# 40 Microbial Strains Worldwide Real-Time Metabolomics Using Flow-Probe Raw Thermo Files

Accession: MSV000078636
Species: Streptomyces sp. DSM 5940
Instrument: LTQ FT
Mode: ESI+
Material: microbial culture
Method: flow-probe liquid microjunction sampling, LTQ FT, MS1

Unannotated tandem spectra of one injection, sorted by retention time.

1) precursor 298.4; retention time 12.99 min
M [4–15 %]:
135.9, 166.0, 168.9, 198.0, 209.0, 216.9, 253.1, 253.9, 269.0, 279.1, 282.1
S [15–50 %]:
198.9, 208.0, 226.0, 271.0, 280.1, 281.0
VS [> 50 %]:
270.0

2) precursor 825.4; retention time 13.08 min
M [4–15 %]:
355.2, 443.2, 483.1, 689.1, 765.5, 779.1, 780.3, 789.1
S [15–50 %]:
284.2, 321.1, 383.1, 711.4, 781.3, 781.9, 806.3, 808.4
VS [> 50 %]:
414.1, 807.3

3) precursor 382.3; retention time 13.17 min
M [4–15 %]:
251.0
S [15–50 %]:
200.8, 204.9, 219.0, 237.0, 265.0, 284.1, 320.0, 336.1, 337.0, 338.0, 339.0, 366.1
VS [> 50 %]:
269.0, 283.1, 363.0, 364.0, 365.1

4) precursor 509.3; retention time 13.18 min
M [4–15 %]:
233.0, 348.0, 377.1, 380.1, 390.1, 394.1, 395.2, 464.1, 465.1, 466.2, 475.2
S [15–50 %]:
277.0, 329.0, 490.2, 492.1
VS [> 50 %]:
347.0, 376.1, 491.2

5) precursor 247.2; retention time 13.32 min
M [4–15 %]:
117.9, 176.9, 185.9, 199.9, 202.0, 203.0, 204.8, 205.9, 218.0, 231.0
S [15–50 %]:
85.8, 147.9, 175.9, 188.9, 201.0, 228.0
VS [> 50 %]:
229.0, 230.0

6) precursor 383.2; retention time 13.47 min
M [4–15 %]:
211.1, 237.0, 253.1, 265.0, 269.1, 283.2, 310.9, 322.2, 336.9, 367.1
S [15–50 %]:
274.0, 309.9, 338.1, 339.1, 355.1, 364.1
VS [> 50 %]:
365.0, 366.1

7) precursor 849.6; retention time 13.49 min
W [≤ 4 %]:
509.0, 703.1, 822.5
M [4–15 %]:
671.3, 701.2, 702.3, 813.2, 826.2
S [15–50 %]:
689.2, 800.5, 801.5, 820.4, 821.4, 831.4, 832.3
VS [> 50 %]:
830.5

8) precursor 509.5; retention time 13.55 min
M [4–15 %]:
321.1, 348.2, 364.2, 446.1, 449.1, 460.0, 463.1, 464.3, 465.3
S [15–50 %]:
277.2, 329.0, 390.3, 475.2, 490.2, 492.2
VS [> 50 %]:
347.1, 376.1, 491.1

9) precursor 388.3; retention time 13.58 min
M [4–15 %]:
260.1, 270.1, 289.1, 300.1, 315.1, 341.1, 342.1, 344.1, 345.1, 378.8
S [15–50 %]:
257.1, 271.1, 299.1, 313.9, 343.1, 371.1
VS [> 50 %]:
369.1, 370.1

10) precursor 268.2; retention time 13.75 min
M [4–15 %]:
165.9, 224.9, 249.0, 250.1, 251.9, 253.9, 254.9
S [15–50 %]:
180.8, 208.8, 223.9, 251.0
VS [> 50 %]:
164.9, 252.9

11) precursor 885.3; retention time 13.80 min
M [4–15 %]:
835.4, 836.5, 837.4, 853.4, 854.4, 855.4, 868.4
VS [> 50 %]:
865.4, 866.4, 867.3

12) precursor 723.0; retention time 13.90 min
M [4–15 %]:
380.0, 576.2, 587.5, 593.4, 609.9, 632.2, 633.4, 641.3, 662.4, 677.9, 678.4, 692.4, 703.4
S [15–50 %]:
441.0, 575.2, 679.2, 705.4
VS [> 50 %]:
704.3

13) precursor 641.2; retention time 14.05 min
W [≤ 4 %]:
621.3
M [4–15 %]:
435.0, 624.0
S [15–50 %]:
453.1
VS [> 50 %]:
623.0

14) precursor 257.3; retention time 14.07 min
M [4–15 %]:
197.1, 211.0, 213.0, 238.0, 240.0, 248.3
S [15–50 %]:
239.0
VS [> 50 %]:
139.9

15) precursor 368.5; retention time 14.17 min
M [4–15 %]:
206.1, 269.1, 281.1, 307.1, 308.0, 308.9, 323.1, 325.2, 332.0, 341.1, 352.1
S [15–50 %]:
203.9, 324.1, 351.1
VS [> 50 %]:
203.0, 204.9, 349.1, 350.1

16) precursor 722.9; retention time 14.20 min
M [4–15 %]:
560.2, 632.3, 649.0, 651.2, 692.1, 694.3, 707.4, 712.4
S [15–50 %]:
440.9, 518.9, 575.0, 610.0, 677.3, 678.3, 679.1, 703.4, 705.3
VS [> 50 %]:
704.2

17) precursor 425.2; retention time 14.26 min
M [4–15 %]:
262.1, 309.1, 345.0, 380.1, 382.1, 382.9
S [15–50 %]:
325.2, 333.2, 364.9, 381.1, 406.1, 408.1, 416.8
VS [> 50 %]:
407.1, 410.3, 411.1, 415.2, 416.0

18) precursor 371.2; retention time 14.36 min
W [≤ 4 %]:
242.0, 332.0
M [4–15 %]:
117.9, 206.9, 289.1, 299.1, 311.0, 325.2, 326.1, 328.2, 342.0, 361.3
S [15–50 %]:
240.9, 254.1, 352.1, 353.1, 354.2
VS [> 50 %]:
355.0

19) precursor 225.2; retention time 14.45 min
M [4–15 %]:
83.9, 167.0, 168.9, 178.0, 178.9, 180.0, 181.0, 182.0, 194.9, 196.0, 198.0, 209.9
S [15–50 %]:
197.0, 205.9, 206.9, 208.0, 210.9
VS [> 50 %]:
209.0

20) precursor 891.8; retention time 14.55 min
W [≤ 4 %]:
705.2, 845.6, 856.5
M [4–15 %]:
580.3, 663.2, 681.2, 842.4, 855.4, 860.3, 861.4, 862.4, 864.4
S [15–50 %]:
844.5, 863.4, 872.2
VS [> 50 %]:
843.4, 873.3, 874.3

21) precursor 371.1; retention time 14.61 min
M [4–15 %]:
118.0, 206.9, 242.0, 281.1, 290.1, 311.1, 325.2, 326.1, 327.0, 328.2, 356.3, 362.3
S [15–50 %]:
240.9, 254.1, 352.1, 353.0, 354.1
VS [> 50 %]:
355.0

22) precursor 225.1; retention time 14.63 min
M [4–15 %]:
83.9, 129.9, 166.9, 178.0, 179.9, 180.9, 198.0, 215.8
S [15–50 %]:
168.9, 178.9, 182.0, 194.9, 208.0, 210.8
VS [> 50 %]:
197.0, 205.9, 206.9, 209.0

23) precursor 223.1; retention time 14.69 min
M [4–15 %]:
162.9, 164.9, 176.0, 179.9, 180.9, 193.1
S [15–50 %]:
177.0, 178.0, 179.0, 194.0, 194.9, 203.9, 208.0, 208.9
VS [> 50 %]:
133.9, 204.9, 205.8, 206.9

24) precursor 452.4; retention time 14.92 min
W [≤ 4 %]:
275.1, 392.9, 404.9, 436.2, 442.2
M [4–15 %]:
321.1
S [15–50 %]:
435.1
VS [> 50 %]:
433.2, 434.1

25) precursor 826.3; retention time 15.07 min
W [≤ 4 %]:
679.1, 789.3
M [4–15 %]:
266.1, 309.2, 311.2, 355.1, 425.1, 471.2, 483.1, 542.0, 711.2, 797.5, 808.5
S [15–50 %]:
284.1, 383.1, 443.0
VS [> 50 %]:
414.0, 807.3

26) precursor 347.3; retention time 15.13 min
M [4–15 %]:
203.1, 287.0, 289.0, 301.1, 302.1, 304.1, 319.0, 331.1
S [15–50 %]:
135.9, 265.0, 303.0, 317.1, 337.2
VS [> 50 %]:
184.9, 228.9, 328.1, 329.1, 330.0
